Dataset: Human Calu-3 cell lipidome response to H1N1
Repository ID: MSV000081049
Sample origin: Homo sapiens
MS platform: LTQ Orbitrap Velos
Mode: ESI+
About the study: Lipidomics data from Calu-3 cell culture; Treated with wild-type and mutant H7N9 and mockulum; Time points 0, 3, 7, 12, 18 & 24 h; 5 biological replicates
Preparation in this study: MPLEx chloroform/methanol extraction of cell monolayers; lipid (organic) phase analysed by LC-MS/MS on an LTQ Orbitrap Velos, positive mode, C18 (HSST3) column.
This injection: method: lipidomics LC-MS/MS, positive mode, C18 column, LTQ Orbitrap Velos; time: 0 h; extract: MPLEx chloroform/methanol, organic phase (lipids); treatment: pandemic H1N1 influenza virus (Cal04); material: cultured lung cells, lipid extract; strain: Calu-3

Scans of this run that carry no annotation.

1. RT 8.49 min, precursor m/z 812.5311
m/z:
207.9136 355.4346 454.3309 604.9567 605.6670 627.5779 645.6768 714.6005 725.5854 794.6819
rel_int:
96 5 6 4 88 100 5 59 92 9

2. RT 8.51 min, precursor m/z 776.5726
m/z:
463.3633 485.2276 590.4244 591.6311 607.4615 635.8717 643.2921 719.3597 758.6729 759.5381
rel_int:
4 8 8 100 4 7 4 5 15 5

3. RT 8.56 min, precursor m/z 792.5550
m/z:
448.0992 586.2590 605.5448 606.7679 607.6331 694.6105 705.6478 774.3480 783.1152 783.7322
rel_int:
7 8 21 19 100 19 42 10 12 11

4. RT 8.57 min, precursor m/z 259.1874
m/z:
121.1003 140.9007 149.1299 184.1671 198.1816 203.0571 209.9450 241.1162 241.1517 246.8400
rel_int:
21 19 19 100 21 33 18 31 21 21

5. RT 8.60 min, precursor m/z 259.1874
m/z:
129.0607 146.9977 175.0808 185.1190 199.1080 201.0893 217.1581 227.1743 231.2147 241.1532
rel_int:
9 100 5 13 8 9 13 12 7 68

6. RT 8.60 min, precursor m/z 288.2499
m/z:
106.0849 177.0650 178.0684 227.1971 270.2385 288.2467
rel_int:
100 3 13 34 4 24

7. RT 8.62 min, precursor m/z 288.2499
m/z:
88.0528 106.0660 178.0987 189.1861 225.0244 227.1026 229.1435 229.9771 270.2513 271.2121
rel_int:
18 100 6 3 5 42 8 3 18 27

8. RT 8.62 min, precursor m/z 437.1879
m/z:
98.9829 100.9872 210.9470 212.9438 303.1167 303.1493 437.1867
rel_int:
17 1 3 2 2 2 100

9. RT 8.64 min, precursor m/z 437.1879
m/z:
322.9595 324.9263 326.9845 377.0245 379.1987 393.1337 395.1475 419.2627 420.2924 428.8968
rel_int:
65 100 13 25 7 9 10 23 18 11

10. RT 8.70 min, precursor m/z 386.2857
m/z:
165.1766 183.1444 189.1382 297.2143 326.0608 327.1250 343.3748 351.3346 368.2093 369.1167
rel_int:
21 26 22 32 29 39 18 19 100 66

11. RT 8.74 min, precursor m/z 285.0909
m/z:
155.1630 202.9648 225.2052 239.2376 243.2442 244.0820 257.2265 267.1200 268.1675 271.2844
rel_int:
10 11 20 85 27 13 20 100 54 10

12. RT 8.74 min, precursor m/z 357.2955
m/z:
105.0322 115.0374 227.9219 237.9168 265.9372 267.9639 287.0024 298.8421 316.8535 326.8488
rel_int:
9 24 13 5 4 34 4 4 100 29

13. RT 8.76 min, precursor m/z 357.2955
m/z:
113.0061 114.9686 133.0324 227.0314 245.0749 297.0132 314.9526 339.1927 340.1566 341.0499
rel_int:
8 32 16 20 100 6 4 34 8 9

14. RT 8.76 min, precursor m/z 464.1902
m/z:
171.1355 293.8918 329.2726 343.2467 359.9427 391.0670 406.0128 445.4753
rel_int:
100 18 16 18 18 28 19 18

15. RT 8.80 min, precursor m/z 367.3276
m/z:
233.1904 268.7771 307.1426 308.0209 309.0433 321.2005 335.2796 340.0656 349.3617 350.2867
rel_int:
5 4 7 4 100 4 9 40 78 12

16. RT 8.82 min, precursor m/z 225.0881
m/z:
105.0332 111.0463 123.1230 165.0790 179.1439 189.2204 197.0228 207.1236 208.0869 209.0285
rel_int:
20 8 10 18 18 13 100 100 13 7

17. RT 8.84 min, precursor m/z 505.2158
m/z:
420.1509 444.8790 461.0271 462.9649 478.1863 487.2587 488.2410 489.0174 496.4872 497.1672
rel_int:
15 56 37 20 14 85 100 15 28 14

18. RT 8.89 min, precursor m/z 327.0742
m/z:
104.9862 174.9631 205.1235 221.1747 223.0504 250.9642 253.0954 267.0596 309.1393 310.1305
rel_int:
26 8 11 5 16 100 6 8 22 9

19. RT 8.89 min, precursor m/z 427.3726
m/z:
101.0584 111.0426 129.0529 136.0592 147.0627 269.2073 318.8514 366.1118 409.2205
rel_int:
52 100 56 3 5 4 5 3 10

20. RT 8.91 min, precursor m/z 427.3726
m/z:
128.9733 269.1470 287.1611 367.1402 409.1577 410.2572
rel_int:
13 100 25 6 8 8

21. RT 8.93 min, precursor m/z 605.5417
m/z:
95.0843 97.0999 109.0996 111.1153 121.0995 123.1152 135.1149 149.1303 265.2491 605.5413
rel_int:
53 25 39 18 23 17 24 10 22 100

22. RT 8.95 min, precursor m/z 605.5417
m/z:
265.2367 521.0806 545.3281 546.0795 547.3549 561.0906 573.3352 587.2916 588.3755 596.6779
rel_int:
46 39 70 24 86 47 19 83 100 42

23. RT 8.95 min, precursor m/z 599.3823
m/z:
102.0900 123.1153 128.1053 184.1674 202.1042 216.1198 298.1970 324.2143 385.2648 416.2227
rel_int:
100 20 5 7 13 35 25 6 31 9

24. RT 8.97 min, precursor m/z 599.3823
m/z:
216.1595 298.1790 302.2549 385.2717 410.3230 416.3541 467.4272 479.4386 554.9564 581.3412
rel_int:
22 100 26 82 21 54 36 23 18 40

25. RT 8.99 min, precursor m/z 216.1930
m/z:
62.0872 155.1508 156.0965 158.0038 159.0947 173.9664 175.0129 198.1156 199.1146
rel_int:
20 9 7 17 6 4 5 59 100

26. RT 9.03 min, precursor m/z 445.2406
m/z:
219.0910 307.2737 383.0167 385.2420 408.8462 427.1936 428.4247 429.0652 435.9967 436.7775
rel_int:
7 6 6 18 6 35 25 100 8 14

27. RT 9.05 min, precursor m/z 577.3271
m/z:
184.9927 415.2671 416.2963 517.1663 518.0208 519.2654 545.7173 559.0820 560.2753 569.1560
rel_int:
8 100 19 11 6 24 6 31 32 13

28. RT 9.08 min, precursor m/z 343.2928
m/z:
105.0322 223.0721 240.2288
rel_int:
100 6 77

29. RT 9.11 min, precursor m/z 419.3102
m/z:
127.0224 149.0044 275.1169 293.1906 334.1651 360.0895 376.0168 391.8170 401.0684 402.1353
rel_int:
48 7 100 46 7 7 4 5 25 19

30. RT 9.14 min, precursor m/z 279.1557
m/z:
149.0935 167.0041 177.2283 201.1871 205.0320 221.1973 233.1346 243.0797 251.2588 261.2059
rel_int:
16 12 11 9 100 7 13 7 18 86

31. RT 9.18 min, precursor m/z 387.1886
m/z:
175.0128 176.0162 231.0746 232.0777 275.0641 276.0675 331.1258 332.1292
rel_int:
12 5 5 4 5 7 26 100

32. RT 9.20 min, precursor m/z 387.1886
m/z:
331.1111 332.1189 370.4505 371.1313
rel_int:
28 100 3 11

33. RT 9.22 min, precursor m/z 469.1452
m/z:
184.0217 383.9032 409.1474 410.9018 423.3335 425.2898 433.2963 450.2388 451.2456 452.2093
rel_int:
28 14 36 26 12 16 39 100 76 30

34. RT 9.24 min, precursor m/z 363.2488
m/z:
99.0609 149.0618 241.2674 247.0853 265.1308 302.9622 317.2788 345.2461 346.1465
rel_int:
31 15 6 100 16 7 5 32 9

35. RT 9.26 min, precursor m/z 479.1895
m/z:
367.1575 369.1812 393.2389 416.2099 419.0936 423.1171 447.1905 449.1861 461.2174 470.5333
rel_int:
4 11 6 3 6 100 7 37 17 4

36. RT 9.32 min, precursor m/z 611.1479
m/z:
355.0227 356.0504 555.1330
rel_int:
10 13 100

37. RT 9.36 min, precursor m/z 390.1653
m/z:
105.0325 128.9515 149.0336 161.0337 177.0158 205.0983 239.0438 333.1306 334.1346 335.0397
rel_int:
8 4 7 14 4 8 7 14 29 100

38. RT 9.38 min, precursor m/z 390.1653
m/z:
325.1786 329.2466 333.1817 334.0991 353.9589 372.1254 373.1825
rel_int:
25 9 5 18 3 100 22

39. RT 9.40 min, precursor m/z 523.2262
m/z:
438.1094 438.8418 449.2775 463.1411 465.2977 478.9648 501.3221 505.1103 506.1033 506.7744
rel_int:
9 7 9 40 18 9 8 100 36 9

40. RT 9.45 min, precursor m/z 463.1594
m/z:
179.0440 275.0041 351.0346 407.0965 463.1562
rel_int:
5 21 19 100 38

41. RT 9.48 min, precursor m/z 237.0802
m/z:
116.9665 134.9767 152.9869 191.0827 195.0332 209.0929 227.9221
rel_int:
100 12 3 3 90 4 3

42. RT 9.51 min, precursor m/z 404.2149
m/z:
239.2023 319.1101 341.1767 344.0062 350.3808 359.2740 363.0912 386.2338 387.2445 395.8414
rel_int:
13 10 13 19 15 18 9 45 100 18

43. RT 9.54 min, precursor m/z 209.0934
m/z:
97.1136 109.1236 149.1362 151.1467 152.1267 167.1068 181.2025 191.1311 206.1301
rel_int:
6 6 19 16 7 5 16 100 6

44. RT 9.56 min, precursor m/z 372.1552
m/z:
205.1200 242.2403 252.1538 259.1962 260.2077 269.3208 325.0993 354.0838 355.1301 356.1107
rel_int:
7 9 13 10 14 4 100 8 10 22

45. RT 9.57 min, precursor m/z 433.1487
m/z:
98.9831 147.1150 210.9473 215.1401 223.0488 244.9941 279.1107 321.0245 377.0869 433.1485
rel_int:
10 10 2 2 4 19 3 8 13 100

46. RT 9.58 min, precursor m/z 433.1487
m/z:
215.0768 223.0829 244.9462 279.0967 320.9762 322.8778 335.1363 377.0730 387.2184 388.1606
rel_int:
9 11 14 31 53 15 7 100 3 11

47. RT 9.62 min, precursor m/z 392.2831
m/z:
113.1268 148.9500 150.0385 167.0474 168.0213 279.1024 280.1495 337.0669 374.1907 375.2325
rel_int:
29 100 44 21 17 42 76 28 79 33

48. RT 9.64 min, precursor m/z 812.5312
m/z:
207.9025 528.3411 605.5365 627.6765 645.5742 714.6543 725.5546 726.7386 794.3281 795.3774
rel_int:
82 5 100 79 17 31 79 7 6 8

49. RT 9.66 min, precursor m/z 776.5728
m/z:
495.4577 591.7076 671.3867 678.5381 691.1626 691.9520 692.9290 701.7501 758.4822 759.3879
rel_int:
5 100 5 6 6 6 7 8 18 7

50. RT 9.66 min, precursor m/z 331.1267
m/z:
98.9828 101.0584 175.0128 181.0234 227.0434 231.0746 275.0639 331.1258
rel_int:
4 6 67 2 6 19 19 100

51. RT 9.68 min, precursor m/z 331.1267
m/z:
174.9852 177.0874 227.0805 231.0739 252.9618 255.0103 271.1908 275.1366 285.3018 313.3517
rel_int:
64 13 18 41 38 27 16 100 14 34

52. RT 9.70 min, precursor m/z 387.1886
m/z:
175.0129 231.0747 275.0640 331.1259 387.1879
rel_int:
13 8 9 100 10

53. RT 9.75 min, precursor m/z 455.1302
m/z:
212.1596 222.1914 283.2913 395.1138 397.3073 420.1971 436.6783 437.3339 438.5310 446.7571
rel_int:
18 16 16 42 21 23 76 100 43 73

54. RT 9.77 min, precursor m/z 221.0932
m/z:
143.1200 161.0900 163.0566 165.1244 179.9773 191.0558 193.0974 203.1983
rel_int:
8 17 12 19 31 4 28 100

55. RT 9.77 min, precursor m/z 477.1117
m/z:
124.9357 147.1150 224.9866 251.1345 260.9885 337.0189 393.0806 421.1140 449.1389 477.1106
rel_int:
2 2 10 7 11 30 32 2 2 100

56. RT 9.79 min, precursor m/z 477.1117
m/z:
392.0277 393.0967 419.5069 421.0963 426.7285 432.7246 458.6990 459.3255 460.3224 468.8456
rel_int:
4 12 4 100 5 6 8 40 22 3

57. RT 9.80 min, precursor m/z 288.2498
m/z:
106.0848 177.0651 178.0683 227.1970 270.2389 288.2491
rel_int:
100 3 10 31 4 54

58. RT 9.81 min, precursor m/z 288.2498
m/z:
106.0153 226.1944 227.2197 228.1369 270.2950 271.2133
rel_int:
100 4 38 3 25 9

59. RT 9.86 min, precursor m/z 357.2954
m/z:
105.0321 115.0374 215.1763 221.1508 227.9222 247.1656 261.1811 267.9639 316.8536 326.8487
rel_int:
37 23 7 7 14 9 7 34 100 26

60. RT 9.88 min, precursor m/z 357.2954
m/z:
113.0820 114.9945 133.0566 227.1660 235.1243 245.0933 261.1769 321.2512 339.1347 340.1193
rel_int:
9 34 18 13 9 100 9 11 91 22
